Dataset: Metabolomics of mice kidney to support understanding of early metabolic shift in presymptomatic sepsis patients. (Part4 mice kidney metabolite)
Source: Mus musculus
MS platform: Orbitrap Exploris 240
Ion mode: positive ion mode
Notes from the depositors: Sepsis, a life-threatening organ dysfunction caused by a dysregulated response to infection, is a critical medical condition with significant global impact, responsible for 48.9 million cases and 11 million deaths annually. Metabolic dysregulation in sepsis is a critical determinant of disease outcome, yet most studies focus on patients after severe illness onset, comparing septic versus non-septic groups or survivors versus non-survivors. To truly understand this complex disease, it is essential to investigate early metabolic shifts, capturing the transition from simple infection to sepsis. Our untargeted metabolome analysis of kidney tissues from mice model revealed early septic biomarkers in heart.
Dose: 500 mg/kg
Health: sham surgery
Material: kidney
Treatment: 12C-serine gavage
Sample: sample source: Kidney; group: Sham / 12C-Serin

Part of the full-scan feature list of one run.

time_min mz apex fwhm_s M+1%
9.68 245.175 5.9e6 4 16
9.68 101.096 5.6e6 5 -
9.69 287.222 1.9e7 7 18
9.69 309.204 2.2e6 7 18
9.72 87.080 2.8e7 8 -
9.73 199.169 2.2e7 3 13
9.73 111.117 1.1e7 3 8
9.73 304.248 6.7e6 4 18
9.81 73.065 7.1e6 7 -
9.81 101.096 5.2e6 11 -
9.84 87.080 2.7e7 13 -
9.97 568.340 1.5e7 4 34
10.02 87.080 2.8e7 14 -
10.02 544.340 1.2e7 5 29
10.03 73.065 6.5e6 5 -
10.03 101.096 5.4e6 5 -
10.04 520.340 1.4e7 4 27
10.04 402.358 2.0e6 4 23
10.21 73.065 6.4e6 8 -
10.28 251.047 6.3e6 5 13
10.30 73.065 6.4e6 5 -
10.30 101.096 5.3e6 24 -
10.52 101.096 5.0e6 9 -
10.65 325.235 4.9e6 5 17
10.72 73.065 6.6e6 14 -
10.73 101.096 5.2e6 6 -
10.90 101.096 5.1e6 8 -
10.98 87.080 2.7e7 20 -
10.99 101.096 5.1e6 6 -
11.07 101.096 5.4e6 5 -
11.13 391.284 3.0e6 11 24
11.19 275.258 2.2e6 5 16
11.25 101.096 5.2e6 7 -
11.39 73.065 6.3e6 3 -
11.39 101.096 5.1e6 8 -
11.41 87.080 2.7e7 3 -
11.52 101.096 5.2e6 7 -
11.72 101.096 5.3e6 12 -
11.74 87.080 2.8e7 21 -
11.75 73.065 6.7e6 8 -
11.84 72.081 4.7e6 109 -
11.89 682.290 2.1e6 125 -
11.92 440.410 5.2e6 6 30
11.96 101.096 5.2e6 17 -
11.99 72.081 4.4e6 13 -
12.08 73.065 6.5e6 11 -
12.11 87.080 2.7e7 3 -
12.19 72.081 4.9e6 70 -
12.19 256.264 4.1e6 6 17
12.24 73.065 6.5e6 20 -
12.24 101.096 5.2e6 9 -
12.42 353.266 2.5e6 7 20
12.55 73.065 6.5e6 4 -
12.59 73.065 6.6e6 3 -
12.69 101.096 5.2e6 22 -
12.79 73.065 6.4e6 3 -
12.90 73.065 6.4e6 7 -
13.01 353.266 3.6e7 7 21
13.01 87.080 2.8e7 3 -
13.01 331.284 2.1e7 7 22
13.01 101.096 5.4e6 22 -
13.01 348.311 3.9e6 7 21
13.01 369.240 3.5e6 7 20
13.02 313.274 1.0e7 7 20
13.02 683.544 2.6e6 5 44
13.03 87.080 2.8e7 16 -
13.05 73.065 6.8e6 12 -
13.15 73.065 6.5e6 8 -
13.20 101.096 5.1e6 9 -
13.27 73.065 6.3e6 3 -
13.29 87.080 2.5e7 4 -
13.33 72.081 4.1e6 6 -
13.35 73.065 6.3e6 6 -
13.45 73.065 6.2e6 6 -
13.49 101.096 5.1e6 19 -
13.50 73.065 6.1e6 4 -
13.58 73.065 6.2e6 5 -
13.65 73.065 6.1e6 3 -
13.65 101.096 4.9e6 4 -
13.69 73.065 6.1e6 7 -
13.72 87.080 2.5e7 5 -
13.78 101.096 5.2e6 11 -
13.84 87.080 2.8e7 22 -
13.84 73.065 6.7e6 4 -
13.92 73.065 6.5e6 7 -
14.06 73.065 5.9e6 3 -
14.16 101.096 5.2e6 10 -
14.22 87.080 2.7e7 3 0
14.28 72.081 4.5e6 72 -
14.39 101.096 5.0e6 14 -
14.51 87.080 2.6e7 3 -
14.61 101.096 5.3e6 7 -
14.65 312.326 2.7e6 16 -
14.66 101.096 5.0e6 3 -
14.81 101.096 5.2e6 3 -
14.90 101.096 5.2e6 3 -
